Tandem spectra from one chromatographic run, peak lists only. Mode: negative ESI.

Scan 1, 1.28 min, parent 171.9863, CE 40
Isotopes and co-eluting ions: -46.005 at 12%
61.9884 999
83.9311 78
87.0088 112
101.9809 69
127.9574 66
171.9869 54

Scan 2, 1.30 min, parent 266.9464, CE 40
61.9885 49
87.0090 106
97.0044 261
114.0309 202
115.9209 62
116.9286 171
133.0157 90
140.0104 35
151.9967 64
157.0369 656
172.9552 35
202.0789 999
203.0825 190
227.0658 59
234.9566 179
249.9442 100
266.9478 123

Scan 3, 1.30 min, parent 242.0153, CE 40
61.9884 424
97.0043 42
157.0365 92
202.0788 999
203.0831 154

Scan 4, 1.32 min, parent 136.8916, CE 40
93.0343 32
93.0457 37
99.9254 49
136.8917 999

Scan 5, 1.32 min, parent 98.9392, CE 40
41.0033 28
71.0139 326
98.9392 999

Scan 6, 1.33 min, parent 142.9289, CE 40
71.0139 36
98.9392 999
113.9264 70
142.9290 36

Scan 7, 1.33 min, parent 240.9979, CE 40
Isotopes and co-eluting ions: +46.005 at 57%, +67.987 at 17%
97.0042 161
114.0312 133
157.0367 356
184.0027 46
202.0544 33
202.0788 999
203.0832 142
222.8613 34

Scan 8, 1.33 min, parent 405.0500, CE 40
97.0043 223
114.0312 141
140.0107 34
157.0366 542
168.9889 30
202.0788 999
202.1036 38
203.0831 156
222.0251 188
227.0561 42
277.0308 42
337.0627 210

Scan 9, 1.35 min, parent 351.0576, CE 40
97.0043 40
122.9949 42
157.0362 335
159.0297 100
193.0123 73
201.1451 35
202.0789 999
203.0827 229
227.0699 124

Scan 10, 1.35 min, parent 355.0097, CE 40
61.9883 36
84.9389 36
100.9337 58
116.9285 206
118.9926 999
147.0672 30
162.9824 719
202.0790 699
203.0825 51

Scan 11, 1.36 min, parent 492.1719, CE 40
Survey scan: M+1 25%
61.9884 999
94.0298 31
202.0788 350
203.0816 56
227.0467 40
446.1671 44

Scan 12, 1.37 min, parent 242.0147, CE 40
61.9884 362
63.0727 33
86.0372 31
88.0408 52
90.0532 38
157.0375 51
202.0788 999
203.0840 158
204.0881 73

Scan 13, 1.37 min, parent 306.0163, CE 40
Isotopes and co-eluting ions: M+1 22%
61.9883 417
68.9958 381
112.9855 545
113.9890 166
156.8671 37
202.0787 999
203.0826 155

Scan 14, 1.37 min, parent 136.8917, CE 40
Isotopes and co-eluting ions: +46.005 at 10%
55.0280 15
84.9090 10
92.9198 18
93.0344 33
93.0457 21
99.9262 19
136.8918 999

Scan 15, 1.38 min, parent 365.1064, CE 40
68.9957 187
77.0049 37
112.9857 278
173.0456 31
202.0788 999
203.0815 186
227.0621 33

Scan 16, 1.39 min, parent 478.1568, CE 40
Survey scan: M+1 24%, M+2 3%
61.9884 999
202.0789 345
203.0833 56
299.0565 43

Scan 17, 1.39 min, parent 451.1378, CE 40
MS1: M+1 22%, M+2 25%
61.9884 44
112.9867 31
202.0790 999
203.0833 171

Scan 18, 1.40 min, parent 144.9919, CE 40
77.0045 79
100.9336 999
115.9208 72

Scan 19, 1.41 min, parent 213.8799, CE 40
61.9885 66
159.8931 75
177.9032 813
202.0788 999
202.1029 44
203.0832 153
213.8812 34

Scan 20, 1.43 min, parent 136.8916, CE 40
87.1074 53
93.0346 78
93.0461 104
136.8917 999

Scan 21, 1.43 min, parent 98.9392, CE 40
41.0033 40
41.9327 22
43.0189 29
71.0139 357
98.9392 999

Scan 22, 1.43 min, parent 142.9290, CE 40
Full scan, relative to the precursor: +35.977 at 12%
44.9982 44
71.0139 33
98.9069 38
98.9392 999
113.9264 51
142.9294 41

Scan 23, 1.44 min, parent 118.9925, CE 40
78.1916 384
78.6151 332
118.9927 999

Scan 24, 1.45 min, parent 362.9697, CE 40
71.0218 37
114.9495 80
118.9927 69
128.9295 42
149.9865 34
158.9389 61
168.9899 144
194.0005 32
202.0788 999
202.9281 44
203.0830 157
300.8765 44
318.9793 185

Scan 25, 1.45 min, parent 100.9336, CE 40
59.0139 999

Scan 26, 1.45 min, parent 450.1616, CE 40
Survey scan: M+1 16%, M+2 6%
59.0140 141
61.9884 530
71.0138 38
89.0244 38
202.0789 999
203.0828 212
227.0554 47
228.1460 37
388.1693 353
407.9122 36

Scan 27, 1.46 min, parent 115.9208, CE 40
89.0145 92
99.9258 160
115.9208 999

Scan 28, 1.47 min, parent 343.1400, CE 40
193.1590 60
202.0789 999
202.1030 41
203.0824 213
211.1692 38
227.0444 36
227.0691 40
325.1296 329
343.1398 93

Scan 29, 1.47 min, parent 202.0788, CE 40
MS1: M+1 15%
70.9596 41
86.9543 32
97.0656 30
108.0632 32
114.9496 83
116.9290 36
158.9394 49
202.0787 999

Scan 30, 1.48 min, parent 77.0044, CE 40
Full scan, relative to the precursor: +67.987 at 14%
64.8174 28
77.0044 999

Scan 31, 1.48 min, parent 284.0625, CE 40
61.9884 831
100.9337 106
202.0788 999
203.0833 141
227.0611 44

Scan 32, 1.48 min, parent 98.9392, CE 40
41.0030 27
71.0138 254
78.9657 60
98.9392 999

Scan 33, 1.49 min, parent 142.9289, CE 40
44.9982 155
98.9392 999
113.9263 60
142.9301 33

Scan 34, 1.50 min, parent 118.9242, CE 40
55.0186 13
66.0097 19
104.9345 14
118.9243 999

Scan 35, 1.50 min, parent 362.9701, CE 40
59.0316 31
114.9498 37
118.9928 53
158.9398 32
168.9897 148
202.0789 999
202.9305 43
203.0832 205
227.0668 44
300.8758 36
318.9789 188

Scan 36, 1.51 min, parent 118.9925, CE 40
118.9007 13
118.9243 999
118.9926 40
119.0167 18
119.0360 16

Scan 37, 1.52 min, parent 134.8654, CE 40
79.9574 17
99.9256 99
134.8657 999

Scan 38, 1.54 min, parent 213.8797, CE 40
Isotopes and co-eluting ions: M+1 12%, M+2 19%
61.9884 585
169.9895 31
177.8832 38
177.9033 999
202.0788 649
203.0830 103
213.8805 36

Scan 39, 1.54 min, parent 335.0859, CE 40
61.9884 999
135.0311 190
202.0789 341
203.0831 78
267.0736 194

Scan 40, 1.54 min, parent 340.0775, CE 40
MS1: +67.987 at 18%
61.9884 52
135.0312 957
154.0129 37
202.0789 591
203.0828 90
272.0528 40
272.0902 999
340.0775 46

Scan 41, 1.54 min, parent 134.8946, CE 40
65.9773 282
70.0014 301
79.0183 331
92.9197 541
93.0346 999
93.0455 679
99.9258 803

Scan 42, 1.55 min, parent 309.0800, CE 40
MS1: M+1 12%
134.0473 999
202.0789 387
203.0824 42
227.0664 34
271.1068 440

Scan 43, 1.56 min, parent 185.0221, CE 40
56.9665 242
67.0811 288
114.9900 507
116.9288 999
118.9927 808

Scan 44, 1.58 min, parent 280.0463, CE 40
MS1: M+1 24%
61.9886 39
88.0045 36
122.0246 276
202.0788 999
203.0820 173
280.0460 157

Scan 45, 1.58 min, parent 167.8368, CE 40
81.1158 48
124.0169 108
132.8680 999
149.9946 76
150.0604 59
150.1056 53
167.8374 397

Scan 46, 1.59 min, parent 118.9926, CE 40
44.9982 115
54.0020 76
59.0139 999
118.9928 424

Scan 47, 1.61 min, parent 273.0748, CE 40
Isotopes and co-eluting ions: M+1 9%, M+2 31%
80.8989 35
127.8705 145
128.8348 35
202.0788 999
203.0838 164
227.0600 62

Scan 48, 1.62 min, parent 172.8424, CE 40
71.0141 7
112.9884 7
154.9478 13
172.8434 999

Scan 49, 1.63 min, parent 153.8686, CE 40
40.8904 818
41.4296 824
49.5044 867
50.1700 913
105.3809 926
134.5076 999
138.5927 916

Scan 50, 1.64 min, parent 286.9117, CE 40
202.0790 779
202.1033 32
203.0833 111
214.9135 182
222.8424 31
232.9248 999
232.9544 49

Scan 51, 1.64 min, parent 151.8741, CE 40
48.8784 11
68.7634 11
106.5806 12
108.0454 12
108.9383 10
125.7850 12
151.8742 999

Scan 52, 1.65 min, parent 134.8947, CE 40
40.0680 676
48.0346 746
53.9226 999
56.0215 730
65.9286 783
66.0100 839
68.0448 694
72.0505 690
77.0479 685
77.9359 685
80.1042 804
84.9091 743
84.9530 641
90.0925 951
90.9364 770
93.0212 809
103.0642 777
104.9975 771
105.0064 829
112.9663 836
114.1566 771
118.0651 783

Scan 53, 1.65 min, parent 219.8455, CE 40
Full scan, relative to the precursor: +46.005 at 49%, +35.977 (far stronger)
202.0788 999
203.0822 202

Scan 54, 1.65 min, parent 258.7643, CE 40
202.0788 999
203.0825 162
227.0493 42

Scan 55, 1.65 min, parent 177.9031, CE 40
46.3111 786
46.5356 873
46.6609 691
120.6540 999
150.1189 722

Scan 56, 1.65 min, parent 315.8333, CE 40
202.0539 44
202.0788 999
203.0827 124
303.0629 32

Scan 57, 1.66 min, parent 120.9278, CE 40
44.9982 999
48.6485 689
64.8409 646
79.2554 662
92.7405 645

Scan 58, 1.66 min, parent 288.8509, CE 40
202.0790 999
202.1029 44
203.0833 170
205.2578 33
227.0422 58
227.0711 42

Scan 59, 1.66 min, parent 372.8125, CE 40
97.9292 31
120.9285 66
202.0791 999
202.1032 42
203.0824 193
208.0338 38

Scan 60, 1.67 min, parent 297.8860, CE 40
128.9597 166
129.9632 132
202.0789 999
202.1028 36
203.0821 120

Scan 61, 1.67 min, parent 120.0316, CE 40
48.4499 33
69.1507 32
75.3959 39
79.4275 30
93.0206 285
120.0315 999

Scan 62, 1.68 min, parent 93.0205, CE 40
44.9982 724
47.0025 999
65.0147 66
66.0099 78
93.0207 848

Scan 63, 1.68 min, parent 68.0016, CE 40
41.0291 572
52.6511 575
54.5106 576
56.4102 578
68.0018 999

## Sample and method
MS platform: Thermo Orbitrap Exploris 240
Sample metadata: run type: pooled QC; chromatography: HILIC; Acquity BEH (50 mm length × 2.1 mm i.d. 1.7 µm particle size); tissue factor: Pooled Sample; material: Plant; treatment factor: No Treatment
Project: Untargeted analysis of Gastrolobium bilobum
